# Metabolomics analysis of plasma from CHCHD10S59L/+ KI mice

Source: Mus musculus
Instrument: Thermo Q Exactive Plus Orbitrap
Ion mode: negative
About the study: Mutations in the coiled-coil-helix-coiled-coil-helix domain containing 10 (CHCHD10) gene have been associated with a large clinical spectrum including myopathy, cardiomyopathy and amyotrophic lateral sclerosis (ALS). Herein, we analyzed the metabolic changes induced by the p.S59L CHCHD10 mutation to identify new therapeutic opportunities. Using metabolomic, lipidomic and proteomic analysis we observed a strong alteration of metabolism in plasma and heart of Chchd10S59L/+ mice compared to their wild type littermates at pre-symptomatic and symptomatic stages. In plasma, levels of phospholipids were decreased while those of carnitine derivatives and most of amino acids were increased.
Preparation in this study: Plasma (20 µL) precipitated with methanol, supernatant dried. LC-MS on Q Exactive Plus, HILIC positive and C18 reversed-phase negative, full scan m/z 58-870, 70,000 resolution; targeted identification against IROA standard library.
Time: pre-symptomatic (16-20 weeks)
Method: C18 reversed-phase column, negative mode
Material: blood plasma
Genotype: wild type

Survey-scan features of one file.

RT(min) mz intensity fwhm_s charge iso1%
0.59 285.909 3.1e5 22 - -
0.59 205.861 2.6e5 18 - -
0.59 441.787 2.0e5 15 - -
0.59 262.851 4.9e5 18 - -
0.59 350.859 4.8e5 17 - -
0.59 189.850 4.8e5 19 - -
0.59 287.776 3.2e5 16 - -
0.59 305.969 2.0e5 20 - -
0.59 187.850 1.8e5 19 - -
0.59 395.781 1.6e5 9 - -
0.60 342.825 3.3e5 18 1 8
0.60 500.785 2.9e5 17 1 18
0.60 315.864 2.1e5 22 - -
0.60 224.861 1.8e5 20 - -
0.60 190.888 1.5e5 25 - -
0.61 119.034 4.6e5 10 - -
0.61 233.856 3.7e5 17 - -
0.61 160.892 3.4e5 27 - -
0.61 378.779 9.9e5 15 - -
0.61 179.936 6.0e5 22 - -
0.61 163.941 5.9e5 23 - -
0.61 324.859 5.6e5 17 - -
0.61 356.831 3.0e5 16 - -
0.61 469.782 2.3e5 15 - -
0.61 311.834 2.3e5 17 - -
0.61 241.883 2.2e5 19 - -
0.61 413.792 1.9e5 15 - -
0.61 309.857 1.0e6 19 - -
0.61 239.903 8.1e5 21 - -
0.61 205.936 5.2e5 21 - -
0.61 192.928 4.6e5 29 - -
0.61 329.839 1.6e5 17 - -
0.62 233.931 7.5e5 22 - -
0.62 467.712 1.7e5 14 - -
0.62 100.925 2.4e5 5 - -
0.63 205.839 2.1e5 25 - -
0.63 391.810 3.4e5 2 - -
0.63 439.815 1.5e5 3 - -
0.64 218.982 3.8e5 3 - -
0.64 347.837 3.3e5 2 1 26
0.64 466.835 2.7e5 2 1 23
0.64 363.815 2.5e5 2 - -
0.64 265.878 1.7e5 2 - -
0.64 363.890 1.6e5 3 - -
0.64 318.817 1.5e5 2 - -
0.64 164.927 9.2e5 3 - -
0.64 320.887 3.2e5 2 - -
0.64 166.924 2.8e5 3 - -
0.64 231.909 2.0e5 3 - -
0.64 232.906 2.0e5 2 - -
0.64 150.946 1.8e5 3 - -
0.64 289.889 1.5e5 2 - -
0.65 148.949 4.4e5 3 - -
0.65 184.903 3.2e5 2 - -
0.65 247.886 2.6e5 2 1 16
0.65 508.737 1.9e5 2 - -
0.65 273.911 1.7e5 3 - -
0.65 431.790 1.7e5 2 - -
0.65 319.890 1.6e5 2 - -
0.65 114.988 8.4e5 2 - -
0.65 322.887 6.6e5 2 - -
0.65 308.907 6.4e5 2 - -
0.65 200.881 4.2e5 3 - -
0.65 438.864 3.8e5 2 - -
0.65 294.886 3.7e5 2 - -
0.65 324.883 3.1e5 2 - -
0.65 452.846 2.6e5 2 - -
0.65 376.845 2.2e5 2 - -
0.65 344.890 1.9e5 2 - -
0.65 568.822 1.8e5 2 - -
0.65 612.770 1.7e5 2 - -
0.65 535.823 8.6e5 2 1 25
0.65 564.831 8.0e5 2 - -
0.65 330.840 7.8e5 2 1 19
0.65 278.908 6.8e5 2 1 16
0.65 386.940 6.5e5 2 1 41
0.65 314.862 6.3e5 2 - -
0.65 360.867 5.7e5 2 1 28
0.65 551.800 5.1e5 2 - -
0.65 444.820 5.1e5 2 1 35
0.65 389.887 4.8e5 2 1 36
0.65 519.845 4.8e5 2 1 18
0.65 482.812 4.3e5 3 - -
0.65 516.898 4.3e5 2 1 42
0.65 292.930 3.8e5 2 - -
0.65 665.781 3.5e5 2 - -
0.65 422.888 3.4e5 2 - -
0.65 678.812 3.2e5 1 - -
0.65 428.843 2.8e5 2 1 42
0.65 681.758 2.6e5 1 - -
0.65 504.882 2.5e5 1 - -
0.65 460.798 2.4e5 2 - -
0.65 408.866 2.3e5 2 - -
0.65 649.804 2.3e5 2 - -
0.65 662.834 2.2e5 1 - -
0.65 634.839 2.0e5 1 - -
0.65 552.846 1.9e5 1 - -
0.65 694.788 1.6e5 1 - -
0.65 328.895 1.5e5 2 - -
0.66 118.965 5.9e5 4 - -
0.66 262.931 4.9e5 2 1 29
0.66 244.964 4.7e5 2 - -
0.66 102.987 3.6e5 3 - -
0.66 157.862 2.3e5 4 - -
0.66 392.888 2.0e5 2 - -
0.66 276.954 1.9e5 2 - -
0.66 574.778 1.8e5 2 - -
0.66 245.965 1.7e5 2 - -
0.66 225.897 9.9e5 25 - -
0.66 178.948 7.1e5 3 - -
0.66 215.868 6.5e5 3 - -
0.66 616.841 5.7e5 1 - -
0.66 197.902 5.0e5 25 - -
0.66 217.865 3.9e5 3 - -
0.66 227.894 3.7e5 25 - -
0.66 632.817 3.5e5 1 - -
0.66 123.901 3.1e5 25 - -
0.66 199.899 1.8e5 25 - -
0.67 502.860 9.1e5 1 1 12
0.67 554.869 8.3e5 1 - -
0.67 470.905 7.4e5 1 - -
0.67 340.947 6.3e5 1 - -
0.67 359.872 6.2e5 1 - -
0.67 343.894 5.1e5 1 - -
0.67 489.829 4.9e5 1 - -
0.67 473.852 4.4e5 1 - -
0.67 538.892 4.2e5 1 - -
0.67 133.923 3.2e5 2 - -
0.67 557.816 3.1e5 1 - -
0.67 382.849 2.9e5 1 - -
0.67 388.876 2.7e5 2 - -
0.67 619.787 2.4e5 1 - -
0.67 433.873 2.4e5 2 - -
0.67 518.834 2.0e5 1 - -
0.67 398.826 1.9e5 1 - -
0.67 457.875 1.9e5 1 - -
0.67 116.985 1.7e5 4 - -
0.67 472.902 1.7e5 1 - -
0.67 303.913 1.5e5 4 - -
0.67 508.875 1.1e6 1 1 16
0.67 456.863 8.9e5 1 - -
0.67 492.899 7.0e5 1 - -
0.67 408.935 5.6e5 1 1 29
0.67 622.857 4.3e5 1 - -
0.67 268.869 4.1e5 1 - -
0.67 427.858 3.6e5 1 - -
0.67 411.882 3.5e5 1 - -
0.67 654.809 3.3e5 1 - -
0.67 495.844 2.3e5 3 - -
0.67 690.842 2.2e5 1 - -
0.67 336.856 2.1e5 1 - -
0.67 443.833 2.0e5 1 - -
0.67 297.901 1.7e5 2 - -
0.67 472.838 1.5e5 1 - -
0.68 524.850 8.6e5 1 - -
0.68 592.837 7.2e5 1 - -
0.68 576.862 7.1e5 1 1 20
0.68 660.824 5.9e5 1 - -
0.68 184.915 4.7e5 2 - -
0.68 608.812 4.3e5 2 - -
0.68 644.849 4.2e5 1 - -
0.68 676.799 3.8e5 1 - -
0.68 560.886 3.7e5 1 1 22
0.68 728.811 3.5e5 1 - -
0.68 540.825 3.0e5 2 - -
0.68 420.842 2.7e5 1 - -
0.68 102.956 2.6e5 3 - -
0.68 712.836 2.5e5 1 - -
0.68 439.889 2.2e5 2 - -
0.68 628.873 2.1e5 1 - -
0.68 511.820 2.1e5 1 - -
0.68 246.937 2.0e5 2 - -
0.68 498.917 1.9e5 2 - -
0.68 260.916 1.8e5 2 - -
0.68 442.883 1.7e5 1 - -
0.68 594.835 1.6e5 1 - -
0.68 526.846 1.5e5 1 - -
0.68 514.892 8.8e5 2 1 21
0.68 371.901 5.9e5 2 - -
0.68 387.876 5.9e5 3 - -
0.68 430.929 4.9e5 2 1 29
0.68 582.879 4.8e5 2 1 20
0.68 744.785 4.7e5 1 1 19
0.68 455.863 3.0e5 2 - -
0.68 812.771 2.8e5 2 - -
0.68 532.863 2.3e5 3 - -
0.68 328.904 2.1e5 3 - -
0.68 760.757 2.0e5 4 - -
0.68 692.773 1.7e5 2 - -
0.68 449.849 1.7e5 2 - -
0.69 598.854 1.0e6 3 1 16
0.69 258.918 9.0e5 5 - -
0.69 682.816 8.4e5 4 1 26
0.69 750.803 6.2e5 2 1 19
0.69 666.841 5.7e5 2 - -
0.69 734.829 3.8e5 2 - -
0.69 650.867 2.6e5 2 - -
0.69 828.743 2.6e5 4 - -
0.69 381.863 2.2e5 2 - -
0.69 539.824 1.8e5 2 - -
